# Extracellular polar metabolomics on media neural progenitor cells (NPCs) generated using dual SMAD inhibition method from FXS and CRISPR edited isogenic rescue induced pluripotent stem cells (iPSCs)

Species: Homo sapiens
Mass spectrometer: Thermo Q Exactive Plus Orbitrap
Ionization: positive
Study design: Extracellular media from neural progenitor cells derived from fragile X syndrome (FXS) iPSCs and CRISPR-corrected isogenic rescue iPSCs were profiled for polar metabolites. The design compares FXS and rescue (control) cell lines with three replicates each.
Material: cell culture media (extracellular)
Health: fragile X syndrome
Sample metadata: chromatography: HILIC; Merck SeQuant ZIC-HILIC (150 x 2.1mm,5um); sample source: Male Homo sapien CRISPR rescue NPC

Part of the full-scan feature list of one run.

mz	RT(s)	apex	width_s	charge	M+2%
91.055	401	6.8e5	7	-	-
117.074	403	1.9e7	14	1	-
136.076	403	6.8e6	6	-	-
90.092	403	4.4e6	16	-	-
116.066	403	2.8e6	9	-	-
116.067	403	2.0e6	13	-	-
116.065	403	9.1e5	10	-	-
116.064	403	7.8e5	11	-	-
157.097	403	7.4e5	19	1	-
116.076	404	1.1e6	11	-	-
156.042	406	2.1e6	51	-	-
180.102	406	6.1e5	20	-	-
116.084	406	5.4e5	11	-	-
138.102	407	4.2e6	84	1	-
250.051	407	4.1e6	54	1	-
234.077	407	4.0e6	19	1	4
123.044	407	3.3e6	14	1	-
72.081	407	2.4e6	23	-	-
154.134	407	7.2e5	89	-	-
116.058	407	6.0e5	14	-	-
118.065	407	5.0e5	19	-	-
182.081	409	2.5e7	14	1	-
136.076	409	9.0e6	9	1	-
165.054	409	7.8e6	14	1	-
104.118	409	3.0e6	30	-	-
119.049	409	2.1e6	14	1	-
147.044	409	2.0e6	14	1	-
87.092	409	1.8e6	67	1	-
91.055	409	1.4e6	11	1	-
104.071	409	1.3e6	9	-	-
226.045	409	6.6e5	19	-	-
127.087	411	1.4e6	17	-	-
95.061	411	9.8e5	14	-	-
95.049	411	6.3e5	14	-	-
121.065	411	5.0e5	17	-	-
126.103	413	1.4e6	14	-	-
118.123	414	4.9e5	21	-	-
146.165	416	5.0e5	84	-	-
125.071	417	2.1e6	13	-	-
126.103	417	1.4e6	9	-	-
114.103	417	5.4e5	40	-	-
122.081	419	1.4e7	30	1	-
105.102	419	7.0e6	20	-	-
104.071	420	1.8e6	11	-	-
88.076	421	8.3e6	16	-	-
115.087	423	1.3e6	94	-	-
95.061	423	1.1e6	27	-	-
224.128	424	2.0e6	138	-	-
129.102	424	1.9e6	71	-	-
194.117	424	1.4e6	136	-	-
141.102	424	1.3e6	7	-	-
104.071	426	1.6e6	6	1	-
162.112	427	2.4e8	14	1	1
88.076	427	8.9e6	20	1	-
102.092	427	8.7e5	17	-	-
163.109	427	7.8e5	13	-	-
102.128	427	5.6e5	63	-	-
139.018	427	5.2e5	74	-	-
105.102	429	8.3e6	9	1	-
123.040	429	1.6e6	90	1	-
126.103	429	1.3e6	13	-	-
146.117	429	1.2e6	20	1	-
130.159	429	1.2e6	73	-	-
164.067	433	5.1e5	89	-	-
125.071	434	1.8e6	20	-	-
74.097	436	6.2e6	13	-	-
166.053	436	1.7e6	13	1	5
90.092	436	1.2e6	14	1	-
161.165	440	5.3e5	34	-	-
136.062	441	9.7e6	113	-	-
124.087	441	3.1e6	81	-	-
126.055	441	1.8e6	23	1	-
147.113	441	1.7e6	51	-	-
126.103	441	1.1e6	13	-	-
252.144	441	7.7e5	166	-	-
276.195	441	7.4e5	46	1	-
123.055	443	5.6e6	90	-	-
255.100	443	2.5e6	9	1	5
158.154	447	6.0e5	24	1	-
267.137	450	3.8e6	14	1	4
713.066	453	6.6e5	10	-	-
711.069	453	5.3e5	10	-	-
340.047	453	5.1e5	10	-	-
338.049	454	6.1e5	10	-	-
446.053	454	5.3e5	10	-	-
715.063	454	5.1e5	10	-	-
212.095	459	3.4e7	26	1	5
139.123	460	6.9e5	244	-	-
194.102	461	3.1e6	71	1	-
152.118	461	1.1e6	44	1	-
151.086	461	5.1e5	20	-	-
72.081	463	1.9e6	7	-	-
104.071	463	1.8e6	47	-	-
213.123	463	1.3e6	31	-	-
205.068	463	1.2e6	9	-	-
127.087	464	1.8e6	9	-	-
233.035	464	6.2e5	10	-	-
120.066	466	2.9e7	7	1	-
105.102	466	8.8e6	9	-	-
217.061	466	3.6e6	9	1	5
